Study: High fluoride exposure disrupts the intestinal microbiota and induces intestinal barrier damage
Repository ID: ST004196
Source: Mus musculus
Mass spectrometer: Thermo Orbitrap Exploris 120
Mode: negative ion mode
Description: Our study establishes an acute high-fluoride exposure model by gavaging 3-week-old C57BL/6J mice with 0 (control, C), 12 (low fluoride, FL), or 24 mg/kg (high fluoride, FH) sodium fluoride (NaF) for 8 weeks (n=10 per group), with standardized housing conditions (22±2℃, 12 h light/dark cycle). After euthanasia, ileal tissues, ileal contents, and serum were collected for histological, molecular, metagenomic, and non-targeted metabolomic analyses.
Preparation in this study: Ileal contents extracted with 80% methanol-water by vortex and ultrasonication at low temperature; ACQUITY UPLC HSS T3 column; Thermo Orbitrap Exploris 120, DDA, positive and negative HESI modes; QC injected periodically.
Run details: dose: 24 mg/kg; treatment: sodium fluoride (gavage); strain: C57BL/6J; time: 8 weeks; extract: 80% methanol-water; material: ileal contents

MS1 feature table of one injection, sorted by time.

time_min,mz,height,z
4.43,909.501,1.2e6,-
4.43,926.044,1.1e6,-
4.43,582.291,9.9e5,2
4.43,90.619,6.4e5,-
4.43,955.578,6.3e5,-
4.43,900.582,6.1e5,-
4.43,712.394,5.8e5,-
4.43,129.019,5.2e5,-
4.43,536.321,4.7e5,-
4.43,739.534,2.8e6,1
4.43,661.321,9.9e5,-
4.43,851.542,7.8e5,1
4.43,490.236,7.6e5,-
4.43,439.178,4.8e5,-
4.44,693.326,4.0e6,1
4.44,476.301,3.8e6,1
4.44,904.558,2.8e6,1
4.44,367.225,2.5e6,1
4.44,819.490,1.6e6,1
4.44,918.538,1.5e6,-
4.44,486.270,1.3e6,-
4.44,431.642,1.3e6,-
4.44,462.744,1.2e6,2
4.44,917.044,1.1e6,2
4.44,526.217,8.2e5,-
4.44,548.244,7.8e5,1
4.44,507.204,6.7e5,-
4.44,462.252,5.3e5,-
4.44,102.509,4.3e5,-
4.44,704.903,2.6e6,2
4.44,677.332,2.3e6,1
4.44,431.173,1.2e6,1
4.44,394.243,1.2e6,1
4.44,555.210,4.9e5,-
4.44,99.503,4.8e5,-
4.44,90.731,4.2e5,-
4.45,829.545,2.4e6,1
4.45,341.072,1.7e6,-
4.45,552.299,1.6e6,-
4.45,706.407,7.6e5,-
4.45,910.506,6.4e5,-
4.45,429.886,5.6e5,-
4.45,457.236,5.0e5,-
4.45,402.194,4.9e5,-
4.45,704.396,4.4e5,-
4.45,431.883,4.4e5,-
4.45,113.024,4.3e5,-
4.45,525.215,1.9e6,-
4.45,543.262,1.5e6,1
4.45,542.212,1.1e6,-
4.45,919.542,9.8e5,-
4.45,953.565,6.8e5,-
4.45,432.144,6.1e5,-
4.45,589.258,6.0e5,-
4.46,242.176,1.8e6,-
4.46,976.614,1.3e6,1
4.46,587.161,8.6e5,-
4.46,475.267,6.5e5,-
4.46,401.217,5.9e5,-
4.46,814.553,5.8e5,-
4.46,509.220,5.2e5,-
4.46,563.319,4.6e5,-
4.46,558.333,4.3e5,-
4.46,503.337,4.3e5,-
4.46,251.095,2.9e6,1
4.46,517.316,1.3e6,1
4.46,992.608,8.0e5,1
4.46,416.210,6.2e5,-
4.46,473.290,5.3e5,-
4.46,551.284,5.1e5,-
4.46,507.332,4.9e5,-
4.47,496.324,1.7e6,1
4.47,663.373,1.4e6,1
4.47,581.283,1.2e6,2
4.47,455.246,6.5e5,-
4.47,668.251,6.5e5,-
4.47,538.283,4.7e5,-
4.47,75.009,1.7e6,-
4.47,551.321,4.4e5,-
4.48,508.327,3.5e6,1
4.48,462.285,2.2e6,1
4.48,373.258,1.6e6,1
4.48,417.248,1.3e6,-
4.48,813.550,1.2e6,-
4.48,737.519,1.1e6,1
4.48,490.246,9.3e5,-
4.48,475.290,6.5e5,-
4.48,619.347,5.4e5,-
4.48,521.311,5.1e5,-
4.48,252.073,4.5e5,-
4.48,556.294,1.7e6,1
4.48,546.255,1.1e6,-
4.48,828.530,5.5e5,-
4.48,604.303,4.5e5,-
4.49,545.278,4.0e6,1
4.49,449.253,3.6e6,1
4.49,403.248,3.2e6,1
4.49,499.752,2.6e6,2
4.49,817.476,2.2e6,1
4.49,753.514,2.1e6,1
